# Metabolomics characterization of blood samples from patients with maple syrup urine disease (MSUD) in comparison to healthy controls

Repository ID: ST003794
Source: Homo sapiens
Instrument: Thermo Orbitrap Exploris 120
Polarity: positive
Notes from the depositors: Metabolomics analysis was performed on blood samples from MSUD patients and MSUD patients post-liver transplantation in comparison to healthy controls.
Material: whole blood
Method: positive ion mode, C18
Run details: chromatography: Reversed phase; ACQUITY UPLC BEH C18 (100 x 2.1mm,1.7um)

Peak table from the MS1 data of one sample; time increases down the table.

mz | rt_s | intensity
502.3727 | 379 | 4.5e6
528.3079 | 379 | 4.1e6
754.5373 | 379 | 3.0e6
474.2583 | 379 | 2.2e6
337.2730 | 379 | 2.1e6
336.2295 | 379 | 1.7e6
258.2425 | 379 | 1.7e6
635.4539 | 379 | 1.4e6
387.2885 | 379 | 1.4e6
478.2911 | 379 | 1.3e6
469.3113 | 379 | 1.2e6
567.3271 | 379 | 1.2e6
127.1118 | 379 | 9.7e5
768.5884 | 379 | 9.6e5
214.1799 | 380 | 4.2e6
507.3285 | 380 | 4.1e6
285.2976 | 380 | 3.0e6
214.2162 | 380 | 2.3e6
357.1465 | 380 | 1.2e6
463.3029 | 380 | 3.5e6
102.1239 | 380 | 1.8e6
103.0950 | 380 | 1.7e6
83.0860 | 381 | 6.9e6
419.2749 | 381 | 3.2e6
410.2660 | 381 | 1.6e6
632.3568 | 381 | 1.5e6
444.3315 | 381 | 1.5e6
129.1023 | 381 | 9.9e5
252.2319 | 381 | 1.2e7
520.3388 | 381 | 8.5e6
531.2733 | 381 | 5.6e6
84.0669 | 381 | 3.5e6
368.2191 | 381 | 2.7e6
449.2868 | 381 | 2.6e6
542.3208 | 381 | 2.4e6
235.2053 | 381 | 2.3e6
458.3468 | 381 | 1.6e6
153.0909 | 381 | 1.5e6
553.2547 | 381 | 1.3e6
167.1542 | 381 | 1.2e6
437.2339 | 381 | 1.1e6
89.0601 | 381 | 9.8e5
156.0387 | 381 | 8.9e5
171.1491 | 381 | 8.7e5
186.1489 | 381 | 8.7e5
172.1331 | 382 | 1.1e7
456.4402 | 382 | 9.6e6
352.2451 | 382 | 3.6e6
556.4411 | 382 | 2.8e6
170.1175 | 382 | 2.1e6
548.2990 | 382 | 1.9e6
600.4672 | 382 | 1.9e6
810.5979 | 382 | 1.5e6
397.2002 | 382 | 1.5e6
375.2502 | 382 | 1.4e6
155.1066 | 382 | 1.4e6
389.2504 | 382 | 1.2e6
331.2083 | 382 | 1.0e6
329.1665 | 382 | 9.9e5
215.1641 | 382 | 7.9e5
758.5689 | 382 | 3.4e6
188.1280 | 382 | 2.5e6
194.1150 | 382 | 2.0e6
504.3073 | 382 | 2.0e6
298.2221 | 382 | 1.8e6
328.3207 | 382 | 1.6e6
500.4666 | 382 | 1.5e6
246.1391 | 382 | 1.5e6
268.2631 | 382 | 1.2e6
321.2399 | 382 | 1.1e6
734.5623 | 382 | 9.3e5
227.2061 | 382 | 8.6e5
243.2105 | 383 | 2.0e6
784.5826 | 383 | 1.8e6
728.5206 | 383 | 1.6e6
561.3963 | 383 | 1.2e6
339.3447 | 383 | 1.1e6
88.0971 | 383 | 9.0e5
337.2343 | 383 | 1.0e7
261.2209 | 383 | 9.6e6
315.2526 | 383 | 5.3e6
340.2836 | 383 | 4.9e6
512.4149 | 383 | 2.9e6
362.2657 | 383 | 2.5e6
363.2246 | 383 | 1.8e6
482.3231 | 383 | 1.7e6
149.0961 | 383 | 1.2e6
353.2083 | 383 | 1.0e6
559.4382 | 383 | 1.0e6
140.1151 | 383 | 9.3e5
658.5091 | 383 | 8.5e5
240.2322 | 384 | 4.9e6
465.3085 | 384 | 2.7e6
546.3542 | 384 | 2.3e6
112.8959 | 384 | 1.6e6
759.5711 | 384 | 1.5e6
261.1304 | 384 | 1.4e6
436.2816 | 384 | 1.4e6
614.4830 | 384 | 1.4e6
516.2936 | 384 | 4.2e6
